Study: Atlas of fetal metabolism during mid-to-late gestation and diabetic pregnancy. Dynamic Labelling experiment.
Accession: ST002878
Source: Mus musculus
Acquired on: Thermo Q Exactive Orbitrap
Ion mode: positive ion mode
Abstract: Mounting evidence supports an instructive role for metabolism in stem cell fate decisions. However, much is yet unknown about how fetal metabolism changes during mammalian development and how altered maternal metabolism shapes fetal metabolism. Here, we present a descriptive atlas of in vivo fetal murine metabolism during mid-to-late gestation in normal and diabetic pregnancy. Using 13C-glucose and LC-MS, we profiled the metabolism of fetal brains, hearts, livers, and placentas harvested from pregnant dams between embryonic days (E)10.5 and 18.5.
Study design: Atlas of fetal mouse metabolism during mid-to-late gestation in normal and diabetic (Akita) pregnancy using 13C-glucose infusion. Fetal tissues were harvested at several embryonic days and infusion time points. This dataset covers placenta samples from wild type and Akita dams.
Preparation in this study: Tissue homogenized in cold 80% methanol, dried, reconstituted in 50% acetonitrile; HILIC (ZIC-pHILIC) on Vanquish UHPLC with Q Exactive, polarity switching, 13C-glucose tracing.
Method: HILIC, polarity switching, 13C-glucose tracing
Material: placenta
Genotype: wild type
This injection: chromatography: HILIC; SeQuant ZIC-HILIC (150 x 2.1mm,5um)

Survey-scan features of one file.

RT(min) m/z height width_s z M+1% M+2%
4.49 179.0040 7.1e4 16 - - -
4.49 204.0894 6.8e4 16 - - -
4.49 100.1111 6.4e4 25 - - -
4.85 176.0911 9.1e4 15 - - -
5.11 186.1119 9.0e4 13 - - -
5.11 155.0421 7.3e4 13 - - -
5.11 147.0469 4.6e4 10 - - -
5.11 174.1119 4.0e4 17 - - -
5.11 178.0857 3.8e4 17 - - -
5.11 144.9818 3.3e4 27 - - -
5.11 139.0518 2.8e4 13 - - -
5.16 94.9298 8.3e4 16 - - -
5.16 244.0782 3.6e4 33 - - -
5.16 112.1161 2.8e4 40 - - -
5.16 190.1068 2.3e4 46 - - -
5.16 126.1023 2.0e4 13 - - -
5.16 123.0549 1.6e4 46 - - -
5.16 146.9799 1.5e4 20 - - -
5.16 150.0262 1.2e4 40 - - -
5.16 245.1597 1.1e4 17 - - -
5.16 114.0550 9.7e3 46 - - -
5.16 240.1414 8.9e3 36 - - -
5.16 116.0472 8.4e3 17 - - -
5.16 322.8305 8.1e3 20 - - -
5.22 233.0413 8.3e4 20 - - -
5.22 186.0755 6.0e4 30 1 11 -
5.22 217.0675 5.4e4 20 - - -
5.22 244.0919 4.8e4 17 - - -
5.22 212.1049 3.9e4 40 - - -
5.22 109.0761 3.1e4 17 - - -
5.22 212.1030 2.8e4 30 - - -
5.22 383.2158 2.8e4 49 - - -
5.22 162.0497 2.7e4 17 - - -
5.22 222.0964 2.6e4 23 - - -
5.22 230.1376 2.4e4 23 - - -
5.22 171.0894 2.3e4 17 - - -
5.22 193.9976 2.0e4 17 - - -
5.22 266.0735 1.9e4 17 - - -
5.22 178.0236 1.9e4 17 - - -
5.22 190.0493 1.8e4 46 - - -
5.22 262.0677 1.7e4 17 - - -
5.22 218.0158 1.4e4 13 - - -
5.22 500.2938 1.4e4 13 - - -
5.22 194.1017 1.4e4 13 - - -
5.22 126.0216 1.3e4 23 - - -
5.22 228.1224 1.1e4 17 - - -
5.22 192.0738 1.1e4 13 - - -
5.22 206.1018 1.0e4 27 - - -
5.22 243.1077 9.9e3 17 - - -
5.22 113.0598 9.0e3 33 - - -
5.22 111.0805 8.7e3 43 - - -
5.22 179.0445 8.3e3 17 - - -
5.22 230.2468 8.2e3 27 - - -
5.22 243.9799 7.6e3 23 - - -
5.22 111.0441 7.5e3 24 - - -
5.22 155.0448 7.5e3 17 - - -
5.22 305.0132 7.4e3 14 - - -
5.22 139.0748 6.4e3 20 - - -
5.22 141.0542 4.8e3 14 - - -
5.27 276.1946 4.3e4 53 - - -
5.27 84.9115 4.3e4 49 - - -
5.27 136.0212 3.4e4 53 - - -
5.27 283.0315 3.2e4 20 - - -
5.27 172.1155 3.1e4 53 - - -
5.27 267.0575 3.0e4 20 - - -
5.27 245.0759 2.8e4 23 - - -
5.27 213.0935 2.7e4 43 - - -
5.27 209.0550 2.4e4 20 - - -
5.27 96.0809 2.0e4 17 - - -
5.27 292.1741 1.6e4 20 - - -
5.27 360.1537 1.6e4 20 - - -
5.27 135.1012 1.5e4 43 - - -
5.27 220.1171 1.4e4 30 - - -
5.27 272.0786 1.3e4 20 - - -
5.27 113.0537 1.2e4 23 - - -
5.27 208.0479 1.2e4 13 - - -
5.27 168.0684 1.1e4 43 - - -
5.27 80.0498 9.7e3 30 - - -
5.27 120.0653 9.0e3 23 - - -
5.27 218.0934 8.4e3 14 - - -
5.27 417.2433 7.8e3 13 - - -
5.27 192.1013 7.3e3 13 - - -
5.27 117.0545 7.3e3 24 - - -
5.27 187.1071 6.2e3 23 - - -
5.27 127.1114 6.1e3 24 - - -
5.27 203.0308 5.9e3 14 - - -
5.27 235.0394 5.4e3 14 - - -
5.33 786.1612 5.7e4 17 1 33 -
5.33 126.0659 5.2e4 17 - - -
5.33 112.8957 3.8e4 17 - - -
5.33 365.2053 3.0e4 53 1 28 -
5.33 180.1013 2.9e4 27 - - -
5.33 258.1075 2.4e4 13 - - -
5.33 168.0650 2.4e4 30 - - -
5.33 302.1585 2.3e4 20 - - -
5.33 212.1079 1.2e4 27 - - -
5.33 153.0403 1.0e4 17 - - -
5.33 132.0652 9.9e3 17 - - -
5.33 151.0961 8.8e3 33 - - -
5.33 177.0751 8.7e3 14 - - -
5.33 139.1226 8.5e3 24 - - -
5.33 146.1648 6.5e3 24 - - -
5.39 146.1171 7.3e4 20 - - -
5.39 84.0811 3.9e4 14 - - -
5.39 162.8990 3.9e4 30 - - -
5.39 95.0606 2.8e4 53 - - -
5.39 174.0381 2.6e4 20 - - -
5.39 126.0547 2.4e4 33 - - -
5.39 192.0100 1.9e4 13 - - -
5.39 146.9251 1.4e4 23 - - -
5.39 138.9190 1.3e4 23 - - -
5.39 228.1949 1.1e4 33 - - -
5.39 298.8121 1.0e4 20 - - -
5.39 143.1061 4.8e3 20 - - -
5.44 78.9560 4.4e4 36 - - -
5.44 279.0997 3.2e4 27 - - -
5.44 178.8729 3.2e4 23 - - -
5.44 163.1323 1.6e4 46 - - -
5.44 160.9664 1.3e4 27 - - -
5.44 144.1379 1.3e4 27 - - -
5.44 130.0495 1.1e4 40 - - -
5.44 158.8428 8.0e3 16 - - -
5.44 110.0713 7.5e3 33 - - -
5.44 146.0265 6.5e3 24 - - -
5.50 88.0760 8.9e4 58 - - -
5.50 134.1171 8.4e4 26 - - -
5.50 119.0832 8.3e4 30 - - -
5.50 290.1585 8.1e4 16 - - -
5.50 239.1380 6.3e4 53 - - -
5.50 140.0677 5.3e4 13 - - -
5.50 114.8923 5.1e4 10 - - -
5.50 196.0962 5.1e4 23 - - -
5.50 278.0637 4.4e4 19 - - -
5.50 204.0275 4.0e4 13 - - -
5.50 205.1000 3.7e4 36 - - -
5.50 273.0471 3.4e4 23 - - -
5.50 162.0756 3.1e4 29 - - -
5.50 421.1715 3.1e4 39 - - -
5.50 112.1088 2.8e4 33 - - -
5.50 114.0661 2.5e4 40 - - -
5.50 198.1231 2.3e4 23 - - -
5.50 125.1069 2.0e4 46 - - -
5.50 156.0763 1.9e4 46 - - -
5.50 155.1061 1.9e4 46 - - -
5.50 199.1799 1.7e4 43 - - -
5.50 350.1000 1.7e4 13 - - -
5.50 133.0315 1.6e4 16 - - -
5.50 232.1534 1.6e4 23 - - -
5.50 95.0493 1.6e4 16 - - -
5.50 200.1209 1.5e4 23 - - -
5.50 261.1796 1.4e4 19 - - -
5.50 109.0648 1.4e4 43 - - -
5.50 119.0927 1.4e4 13 - - -
5.50 117.1023 7.5e3 24 - - -
5.50 219.1736 7.2e3 30 - - -
5.50 222.1115 6.2e3 26 - - -
5.50 370.2314 6.0e3 23 - - -
5.50 154.1334 5.6e3 17 - - -
5.56 257.9917 8.3e4 13 - - -
5.56 242.0178 6.9e4 16 - - -
5.56 118.0653 6.1e4 19 - - -
5.56 121.0644 5.7e4 13 - - -
5.56 209.0679 3.2e4 46 - - -
5.56 149.0262 3.1e4 13 - - -
5.56 226.0442 3.0e4 13 - - -
5.56 215.1382 2.6e4 33 - - -
5.56 91.0545 2.4e4 49 - - -
5.56 259.1277 2.1e4 23 - - -
5.56 400.2423 2.1e4 46 - - -
5.56 371.1114 2.0e4 10 - - -
5.56 155.0810 2.0e4 19 - - -
5.56 137.0593 2.0e4 13 - - -
5.56 116.1064 1.8e4 30 - - -
5.56 244.1104 1.4e4 16 - - -
5.56 103.0543 1.4e4 16 - - -
5.56 277.0938 1.4e4 43 - - -
5.56 183.0774 1.2e4 10 - - -
5.56 270.1184 9.0e3 23 - - -
5.56 108.0808 7.8e3 27 - - -
5.56 189.0726 7.6e3 13 - - -
5.56 228.0528 7.3e3 27 - - -
5.56 117.0657 5.9e3 23 - - -
5.61 220.0361 3.2e4 13 - - -
5.61 126.0910 3.1e4 19 - - -
5.61 237.1426 3.1e4 23 - - -
5.61 204.0083 3.0e4 10 - - -
5.61 74.0969 1.3e4 43 - - -
5.61 279.1577 1.2e4 43 - - -
5.61 277.1980 1.0e4 40 - - -
5.61 298.0955 7.2e3 36 - - -
5.66 229.1173 6.4e4 49 1 12 -
5.66 161.0915 5.3e4 16 - - -
5.66 318.8785 5.0e4 13 - - -
5.66 144.0652 4.2e4 40 - - -
5.66 227.0783 3.7e4 13 - - -
5.66 320.8759 2.7e4 13 - - -
5.66 302.9046 2.6e4 16 - - -
5.66 247.1277 2.2e4 23 - - -
5.66 156.1016 1.8e4 26 - - -
5.66 198.0882 1.6e4 23 - - -
5.66 196.9817 1.5e4 16 - - -
5.66 304.7410 1.4e4 13 - - -
5.66 212.9554 1.4e4 16 - - -
5.66 84.0447 7.0e3 40 - - -
5.71 118.0907 8.4e4 16 - - -
5.71 116.0639 8.2e4 19 1 17 -
5.71 116.8908 7.1e4 16 - - -
5.71 175.0571 6.6e4 16 - - -
5.71 116.0784 5.8e4 19 - - -
5.71 134.0809 5.6e4 19 - - -
5.71 327.1568 5.3e4 19 - - -
5.71 98.9189 5.1e4 16 - - -
5.71 147.0218 4.6e4 16 - - -
5.71 213.0150 3.7e4 13 - - -
5.71 224.1119 3.3e4 23 - - -
5.71 170.1169 2.2e4 46 - - -
5.71 170.8537 2.1e4 16 - - -
5.71 246.7831 2.0e4 16 - - -
5.71 107.0704 1.9e4 49 - - -
5.71 320.7150 1.9e4 16 - - -
5.71 164.9942 1.7e4 13 - - -
5.71 260.7597 1.6e4 16 - - -
5.71 80.9482 1.5e4 19 - - -
5.71 258.1325 1.4e4 30 - - -
5.71 472.2378 1.3e4 16 - - -
5.71 323.9821 1.2e4 19 - - -
5.71 338.6864 1.1e4 13 - - -
5.71 318.7180 1.1e4 13 - - -
5.71 125.0960 9.3e3 43 - - -
5.77 285.0123 4.5e4 13 - - -
5.77 186.8276 3.2e4 16 - - -
5.77 262.7571 2.8e4 16 - - -
5.77 170.0957 2.7e4 29 - - -
5.77 188.8249 2.6e4 16 - - -
5.77 306.0793 2.0e4 13 - - -
5.77 98.0602 1.9e4 19 - - -
5.77 98.9843 1.8e4 19 - - -
5.77 336.6889 1.8e4 13 - - -
5.77 120.0839 1.7e4 19 - - -
5.77 286.1383 1.3e4 19 - - -
5.77 157.0967 1.3e4 46 - - -
5.77 470.5768 1.2e4 13 - - -
5.77 391.2824 9.7e3 46 - - -
5.77 195.1220 9.7e3 43 - - -
5.77 308.0081 8.2e3 19 - - -
5.82 282.1183 8.1e4 13 - - -
5.82 127.0499 6.8e4 13 - - -
5.82 191.9816 5.4e4 10 - - -
5.82 90.0916 4.3e4 56 - - -
5.82 173.0203 3.4e4 13 - - -
5.82 128.0703 3.3e4 16 - - -
5.82 120.1017 1.5e4 43 - - -
5.82 322.9679 1.4e4 13 - - -
5.87 276.1430 7.1e4 16 - - -
6.17 85.0279 8.6e4 29 - - -
6.22 85.0256 8.8e4 21 - - -
6.22 83.0467 8.2e4 18 - - -
6.37 323.8705 8.7e4 12 - - -
6.37 404.8949 8.3e4 12 - - -
6.42 395.8108 7.7e4 9 - - -
6.42 87.0444 7.4e4 16 - - -
6.42 282.2779 3.9e4 34 - - -
6.47 88.0760 8.6e4 12 - - -
6.47 90.0916 5.8e4 787 - - -
6.47 176.8660 5.5e4 10 - - -
6.47 112.0870 5.2e4 22 - - -
6.47 170.0571 5.1e4 16 - - -
6.47 160.0965 4.0e4 16 - - -
6.47 83.0607 3.9e4 22 - - -
6.47 178.0583 3.6e4 13 - - -
6.47 365.2054 2.6e4 38 - - -
6.47 141.1131 2.1e4 19 - - -
6.52 234.8389 8.8e4 38 - - -
6.52 156.0817 7.1e4 13 - - -
6.52 354.7784 6.4e4 32 - - -
6.52 95.0857 5.3e4 62 - - -
6.52 111.0683 4.0e4 16 - - -
6.52 111.0552 3.6e4 13 - - -
6.52 144.9818 3.5e4 32 - - -
6.52 188.1276 2.8e4 22 - - -
6.52 436.7237 2.5e4 29 - - -
6.52 514.6978 2.4e4 29 - - -
6.52 576.6978 1.9e4 25 - - -
6.52 107.0703 1.8e4 32 - - -
6.52 166.0860 1.6e4 23 - - -
6.52 516.6959 1.4e4 23 - - -
6.52 244.9007 1.4e4 25 - - -
6.52 146.9251 1.3e4 29 - - -
6.52 152.0470 1.3e4 29 - - -
6.52 284.8366 1.1e4 23 - - -
6.58 276.8305 8.1e4 35 - - -
6.58 236.9763 7.4e4 13 - - -
6.58 328.8614 7.4e4 13 - - -
6.58 254.9482 7.3e4 13 - - -
6.58 138.9191 6.9e4 38 - - -
6.58 249.0362 6.2e4 19 - - -
6.58 251.9423 6.2e4 13 - - -
6.58 300.8104 5.5e4 41 - - -
6.58 274.9320 4.4e4 13 - - -
6.58 282.8384 4.3e4 28 - - -
6.58 204.8696 4.0e4 13 - - -
6.58 218.8651 3.1e4 44 - - -
6.58 452.6978 2.8e4 25 - - -
6.58 198.9220 2.7e4 32 - - -
6.58 356.7767 2.4e4 19 - - -
6.58 109.1012 2.3e4 38 - - -
6.58 116.1069 2.3e4 23 - - -
6.58 72.0813 1.9e4 38 - - -
6.58 156.0645 1.8e4 13 - - -
6.58 498.7235 1.5e4 25 - - -
6.58 204.0859 1.5e4 25 - - -
6.58 120.1018 1.2e4 29 - - -
6.63 351.0788 8.8e4 13 - - -
6.63 112.8957 7.2e4 32 - - -
6.63 176.8669 6.3e4 32 - - -
6.63 272.9761 6.2e4 16 - - -
6.63 445.9621 5.9e4 13 - - -
6.63 176.8684 5.7e4 22 - - -
6.63 414.7419 5.5e4 23 - - -
6.63 132.1016 5.3e4 23 - - -
6.63 499.8918 5.0e4 13 - - -
6.63 463.9334 4.6e4 10 - - -
6.63 291.1362 4.6e4 10 - - -
6.63 144.0651 4.2e4 13 - - -
6.63 97.0280 3.9e4 10 - - -
6.63 172.1328 2.8e4 32 - - -
6.63 422.1039 2.6e4 28 - - -
6.63 86.0603 2.5e4 13 - - -
6.63 398.7680 2.4e4 25 - - -
6.63 278.8285 2.4e4 29 - - -
6.63 163.1323 2.3e4 29 - - -
6.63 158.1536 2.1e4 32 - - -
6.63 378.7839 1.9e4 25 - - -
6.63 318.7822 1.9e4 25 - - -
6.63 261.1545 1.6e4 13 - - -
6.63 476.7420 1.5e4 22 - - -
6.63 158.1172 1.5e4 29 - - -
6.63 578.6949 1.3e4 25 - - -
6.63 239.1487 1.3e4 16 - - -
6.63 205.1258 1.2e4 25 - - -
6.63 89.0600 1.1e4 19 - - -
6.63 117.0657 1.1e4 16 - - -
6.63 306.7729 1.0e4 19 - - -
6.63 170.0923 8.8e3 16 - - -
6.63 332.1607 8.4e3 16 - - -
6.68 376.7861 4.7e4 32 - - -
6.68 372.7505 3.6e4 32 - - -
6.68 174.1119 2.5e4 19 - - -
6.68 212.1046 2.3e4 19 - - -
6.68 114.8926 2.2e4 29 - - -
6.68 190.0492 1.6e4 29 - - -
6.68 193.1330 1.3e4 29 - - -
6.68 260.1707 1.3e4 16 - - -
6.68 113.1091 1.2e4 25 - - -
6.68 164.8971 1.1e4 25 - - -
6.68 315.7898 8.5e3 23 - - -
6.74 88.0760 9.1e4 16 - - -
6.74 261.1434 8.7e4 10 - - -
6.74 171.0162 7.7e4 13 - - -
6.74 249.0530 7.7e4 13 - - -
6.74 244.9693 6.1e4 15 - - -
6.74 169.0579 6.0e4 28 - - -
6.74 116.0342 5.7e4 13 - - -
6.74 192.9980 4.9e4 13 - - -
6.74 131.0469 4.7e4 22 - - -
6.74 210.9700 4.5e4 13 - - -
6.74 230.9536 3.2e4 13 - - -
6.74 360.8987 3.1e4 12 - - -
6.74 155.0422 2.7e4 13 - - -
6.74 223.0804 2.3e4 22 - - -
6.74 151.0474 1.9e4 15 - - -
6.74 810.1283 1.8e4 19 - - -
6.74 135.1012 1.8e4 29 - - -
6.74 140.9171 1.2e4 23 - - -
6.74 98.0966 1.1e4 23 - - -
6.74 254.0438 1.0e4 19 - - -
6.74 123.0802 9.9e3 19 - - -
6.74 438.7219 8.9e3 16 - - -
6.79 740.0249 9.0e4 16 1 26 -
6.79 130.0547 8.2e4 15 - - -
6.79 219.0968 8.2e4 12 - - -
6.79 130.0537 6.0e4 12 - - -
6.79 542.0661 5.6e4 16 - - -
6.79 167.0212 5.4e4 19 - - -
6.79 333.0619 4.2e4 25 - - -
6.79 524.0557 3.9e4 16 - - -
6.79 212.0838 3.9e4 25 - - -
6.79 73.7897 3.2e4 9 - - -
6.79 428.0348 2.9e4 12 - - -
6.79 213.0935 2.5e4 32 - - -
6.79 401.2125 2.2e4 22 - - -
6.79 112.0393 1.9e4 12 - - -
6.79 777.9787 1.6e4 12 - - -
6.79 313.1742 1.4e4 29 - - -
6.79 245.9325 1.4e4 15 - - -
6.79 146.1648 1.3e4 29 - - -
6.79 250.8069 1.1e4 25 - - -
6.79 252.0546 1.0e4 22 - - -
6.79 279.1580 9.3e3 25 - - -
6.79 391.2823 8.2e3 22 - - -
